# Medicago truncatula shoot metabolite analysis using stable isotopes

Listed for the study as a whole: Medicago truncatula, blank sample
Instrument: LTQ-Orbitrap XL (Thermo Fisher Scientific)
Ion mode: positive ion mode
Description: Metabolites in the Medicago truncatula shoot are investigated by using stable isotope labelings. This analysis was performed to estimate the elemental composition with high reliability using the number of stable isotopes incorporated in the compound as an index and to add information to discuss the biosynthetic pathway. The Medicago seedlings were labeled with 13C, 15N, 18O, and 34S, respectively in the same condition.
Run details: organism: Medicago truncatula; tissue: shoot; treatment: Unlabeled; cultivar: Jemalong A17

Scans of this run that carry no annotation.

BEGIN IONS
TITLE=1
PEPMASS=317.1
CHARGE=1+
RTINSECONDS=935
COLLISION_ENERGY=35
227.1 35
231.1 59
255.1 22
271.1 78
273.2 999
299.2 34
END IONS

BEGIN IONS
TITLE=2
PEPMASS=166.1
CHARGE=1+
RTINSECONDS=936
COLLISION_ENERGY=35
120.0 999
121.1 73
125.9 44
149.0 52
END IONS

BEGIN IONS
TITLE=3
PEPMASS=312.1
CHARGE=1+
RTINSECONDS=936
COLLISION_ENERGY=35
104.9 28
127.1 26
230.6 55
231.2 217
249.0 121
259.1 56
266.2 32
277.0 999
END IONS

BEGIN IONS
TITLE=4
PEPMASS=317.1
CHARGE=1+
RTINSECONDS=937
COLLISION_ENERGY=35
116.2 27
201.1 25
227.2 41
231.1 79
270.5 24
271.2 119
273.1 999
276.1 28
298.5 46
299.2 97
307.8 22
END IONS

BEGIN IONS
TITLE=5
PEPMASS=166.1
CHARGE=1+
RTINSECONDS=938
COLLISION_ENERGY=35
120.1 999
121.1 83
126.0 59
149.0 47
END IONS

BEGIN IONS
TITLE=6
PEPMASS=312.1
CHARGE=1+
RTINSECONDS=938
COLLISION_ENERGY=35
105.0 29
127.1 24
231.0 264
248.9 135
259.2 43
266.1 44
276.9 999
END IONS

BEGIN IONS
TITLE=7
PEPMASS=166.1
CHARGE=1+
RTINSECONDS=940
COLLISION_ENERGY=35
120.0 999
149.1 49
END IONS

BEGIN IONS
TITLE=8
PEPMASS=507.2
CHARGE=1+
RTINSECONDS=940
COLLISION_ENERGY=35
327.3 119
345.2 999
END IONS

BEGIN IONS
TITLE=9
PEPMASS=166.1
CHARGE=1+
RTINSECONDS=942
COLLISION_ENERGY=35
120.0 999
149.1 52
END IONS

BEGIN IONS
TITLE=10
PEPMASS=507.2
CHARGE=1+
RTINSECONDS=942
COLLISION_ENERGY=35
327.3 122
345.2 999
END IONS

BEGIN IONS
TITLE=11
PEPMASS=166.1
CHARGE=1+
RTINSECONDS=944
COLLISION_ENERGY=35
120.1 999
149.1 38
END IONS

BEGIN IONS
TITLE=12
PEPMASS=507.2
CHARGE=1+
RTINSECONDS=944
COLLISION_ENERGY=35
327.3 113
345.3 999
END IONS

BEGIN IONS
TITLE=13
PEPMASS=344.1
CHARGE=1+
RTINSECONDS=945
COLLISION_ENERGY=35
128.9 537
135.0 120
147.0 683
162.9 172
175.0 102
193.0 100
197.1 151
210.9 195
215.1 237
228.2 157
229.3 94
231.2 217
240.0 120
240.8 284
242.4 111
243.0 552
259.2 76
260.4 124
261.0 708
281.2 143
284.2 87
285.4 78
290.2 155
291.0 964
297.7 232
298.4 145
299.2 184
300.4 171
303.0 89
308.3 209
309.0 566
316.0 149
325.5 515
326.1 999
327.3 223
334.9 158
END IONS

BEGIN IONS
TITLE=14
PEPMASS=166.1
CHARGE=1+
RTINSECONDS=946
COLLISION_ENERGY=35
120.0 999
121.1 73
125.9 130
149.1 58
END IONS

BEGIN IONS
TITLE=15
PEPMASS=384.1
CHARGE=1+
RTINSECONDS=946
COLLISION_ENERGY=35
252.2 999
END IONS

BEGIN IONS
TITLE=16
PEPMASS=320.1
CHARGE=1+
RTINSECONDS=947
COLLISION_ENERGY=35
102.0 49
120.1 191
156.1 244
157.2 20
173.2 223
174.1 24
200.2 59
217.2 999
233.1 50
235.1 251
276.2 103
277.3 23
283.2 89
284.2 33
301.1 67
302.2 76
END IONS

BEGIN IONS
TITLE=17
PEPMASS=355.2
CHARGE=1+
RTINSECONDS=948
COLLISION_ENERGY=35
164.1 34
182.1 421
319.1 39
337.1 999
338.2 35
END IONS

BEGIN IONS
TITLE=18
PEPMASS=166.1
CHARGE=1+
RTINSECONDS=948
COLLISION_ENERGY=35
120.0 999
149.1 46
END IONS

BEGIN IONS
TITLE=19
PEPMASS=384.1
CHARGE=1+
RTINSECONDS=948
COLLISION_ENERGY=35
252.1 999
END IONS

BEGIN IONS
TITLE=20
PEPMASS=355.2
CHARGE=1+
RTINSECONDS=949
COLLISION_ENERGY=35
164.2 35
182.1 386
319.2 34
337.1 999
338.1 33
END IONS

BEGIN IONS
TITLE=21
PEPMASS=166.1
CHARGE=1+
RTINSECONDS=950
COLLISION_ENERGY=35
120.1 999
149.1 43
END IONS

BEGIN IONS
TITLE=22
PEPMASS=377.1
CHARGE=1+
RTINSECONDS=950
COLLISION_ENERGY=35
176.1 78
204.1 112
206.1 83
207.1 214
311.2 185
317.2 367
331.2 26
341.2 40
359.2 999
360.3 61
END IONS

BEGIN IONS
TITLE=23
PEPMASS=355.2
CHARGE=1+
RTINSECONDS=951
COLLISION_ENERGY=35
164.2 33
165.1 37
182.0 242
183.1 280
303.1 66
320.1 63
321.2 42
337.5 197
338.1 999
339.3 34
347.1 35
END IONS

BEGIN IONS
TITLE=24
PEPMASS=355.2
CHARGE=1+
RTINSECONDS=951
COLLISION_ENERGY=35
164.1 30
182.1 342
319.1 28
337.1 999
338.1 29
END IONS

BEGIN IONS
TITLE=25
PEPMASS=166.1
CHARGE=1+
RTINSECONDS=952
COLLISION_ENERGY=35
120.1 999
149.1 46
END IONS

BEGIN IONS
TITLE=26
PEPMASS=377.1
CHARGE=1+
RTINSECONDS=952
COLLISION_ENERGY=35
176.1 91
204.1 103
206.0 90
207.1 216
311.2 207
317.2 347
341.2 46
359.2 999
360.2 65
END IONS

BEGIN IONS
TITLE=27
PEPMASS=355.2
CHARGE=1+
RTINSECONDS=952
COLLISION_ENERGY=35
164.1 26
182.1 154
183.2 203
278.2 28
303.3 29
320.1 36
321.2 33
338.0 999
339.2 34
347.0 56
END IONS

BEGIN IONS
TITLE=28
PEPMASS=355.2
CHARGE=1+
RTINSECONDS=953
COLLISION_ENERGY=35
164.2 25
182.1 316
319.1 35
337.1 999
338.2 23
END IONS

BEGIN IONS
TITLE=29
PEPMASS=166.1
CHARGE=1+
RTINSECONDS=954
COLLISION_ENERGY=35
120.1 999
149.0 50
END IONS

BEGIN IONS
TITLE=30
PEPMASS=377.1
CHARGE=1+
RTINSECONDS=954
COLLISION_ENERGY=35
176.1 78
204.1 113
206.1 87
207.1 238
311.2 204
317.2 343
331.1 21
333.2 24
341.1 54
359.2 999
360.3 71
END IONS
